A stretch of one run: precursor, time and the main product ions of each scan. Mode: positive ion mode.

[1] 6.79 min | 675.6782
{95.0515, 5};{97.0673, 9};{109.0692, 4};{111.0852, 6}
{114.0604, 5};{121.0706, 4};{123.0865, 4};{125.0661, 4}
{125.1022, 3};{135.0889, 10};{149.1060, 10};{156.1135, 5}
{163.1228, 6};{170.1300, 4};{184.1462, 4};{198.1631, 5}
{303.2926, 17};{304.2958, 5};{321.3032, 34};{322.3077, 9}
{338.3309, 100};{339.3334, 29}

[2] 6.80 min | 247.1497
{83.0255, 4};{98.0260, 5};{103.0217, 3};{107.0286, 10}
{120.0503, 15};{124.0573, 100};{125.0616, 3};{148.0604, 25}
{149.0599, 3};{154.0488, 9};{165.0877, 7};{172.0855, 4}

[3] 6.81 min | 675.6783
{81.0325, 6};{83.0484, 5};{95.0502, 5};{97.0664, 6}
{111.0850, 5};{114.0602, 6};{121.0690, 5};{128.0763, 5}
{135.0898, 5};{137.1038, 5};{139.0830, 5};{142.0946, 7}
{149.1058, 10};{163.1225, 6};{212.1844, 5};{303.2934, 18}
{304.2957, 4};{321.3033, 34};{322.3080, 11};{338.3311, 100}
{339.3341, 24};{537.4813, 18}

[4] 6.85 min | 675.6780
{95.0516, 5};{97.0664, 7};{109.0687, 5};{111.0844, 8}
{114.0599, 6};{121.0708, 9};{123.0873, 5};{125.0669, 4}
{125.1024, 5};{135.0881, 8};{137.1051, 4};{149.1056, 6}
{163.1227, 4};{184.1477, 4};{254.2307, 4};{303.2907, 19}
{304.2921, 5};{321.3028, 29};{322.3078, 9};{338.3309, 100}
{339.3337, 26};{537.4879, 5}

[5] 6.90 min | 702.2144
{73.0090, 12};{149.0177, 12};{167.0298, 13};{223.0456, 42}
{224.0456, 13};{225.0247, 27};{266.9848, 11};{281.0381, 11}
{284.9955, 39};{285.9981, 7};{297.0679, 11};{299.0472, 53}
{300.0484, 16};{301.0471, 15};{341.0107, 12};{355.0600, 100}
{356.0609, 39};{357.0585, 21};{359.0189, 46};{360.0204, 11}
{371.0924, 26};{429.0826, 24}

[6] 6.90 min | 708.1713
{167.0304, 7};{225.0448, 5};{226.0349, 5};{284.9957, 4}
{286.9940, 9};{299.0567, 5};{299.2483, 6};{300.0492, 5}
{301.0451, 7};{313.2635, 5};{355.0601, 8};{356.0634, 13}
{357.0599, 16};{358.0580, 7};{359.0542, 5};{360.0199, 5}
{361.0150, 8};{362.0168, 4};{432.0831, 5};{537.4828, 17}
{538.4864, 6};{708.1724, 100}

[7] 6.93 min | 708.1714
{223.0454, 5};{224.0479, 9};{225.0262, 6};{284.9982, 5}
{286.9921, 7};{299.0505, 7};{301.0462, 8};{313.2607, 5}
{355.0588, 9};{356.0603, 13};{357.0586, 14};{358.0579, 11}
{359.0205, 7};{359.0529, 5};{360.0168, 5};{361.0145, 7}
{362.0160, 6};{431.0858, 5};{432.0812, 5};{537.4886, 19}
{538.4927, 6};{708.1709, 100}

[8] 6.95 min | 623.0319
{125.9615, 4};{269.9205, 4};{289.9301, 7};{291.9253, 5}
{331.9428, 11};{333.9382, 4};{351.9497, 9};{353.9459, 5}
{373.9563, 4};{393.9628, 21};{413.9698, 16};{415.9647, 14}
{455.9833, 21};{457.9791, 6};{475.9890, 22};{477.9852, 40}
{540.0035, 100};{541.0062, 9};{558.0152, 34};{623.0314, 88}

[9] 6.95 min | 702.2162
{223.0450, 36};{224.0431, 7};{225.0238, 18};{281.0363, 15}
{284.9940, 35};{285.9942, 12};{299.0490, 51};{300.0507, 14}
{301.0472, 10};{341.0110, 12};{355.0597, 100};{356.0595, 31}
{357.0582, 25};{359.0194, 43};{360.0204, 21};{361.0140, 9}
{371.0919, 11};{372.0970, 9};{373.0824, 7};{429.0817, 18}
{430.0842, 9};{431.0779, 7}

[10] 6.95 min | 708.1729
{97.0668, 4};{223.0443, 5};{224.0513, 5};{286.0006, 5}
{286.9947, 8};{299.0520, 9};{299.2455, 7};{301.0468, 8}
{355.0605, 8};{356.0653, 6};{357.0567, 12};{358.0593, 14}
{359.0165, 4};{360.0191, 4};{361.0151, 8};{362.0215, 5}
{371.1048, 4};{537.4845, 25};{538.4905, 7};{607.3890, 4}
{663.4462, 5};{708.1712, 100}

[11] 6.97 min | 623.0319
{287.9337, 4};{289.9296, 7};{290.9135, 4};{291.9260, 4}
{311.9354, 4};{329.9454, 4};{331.9425, 12};{333.9383, 4}
{351.9503, 8};{353.9467, 5};{373.9557, 5};{393.9621, 24}
{413.9698, 14};{415.9655, 14};{455.9816, 20};{457.9784, 7}
{475.9902, 20};{477.9852, 38};{540.0037, 100};{541.0060, 9}
{558.0140, 30};{623.0319, 86}

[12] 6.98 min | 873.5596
{285.2235, 1};{299.2468, 1};{509.4519, 1};{617.3169, 4}
{631.3279, 4};{645.3419, 6};{659.3603, 2};{873.5609, 100}

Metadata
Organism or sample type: Staphylococcus sp.
Mass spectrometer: impact HD
Material: culture extract of skin isolate
Medium: TSB
Extract: SPE HLB, 100% MeOH elution
Setting: human skin isolate
Project: Human Skin Microbiome Isolates
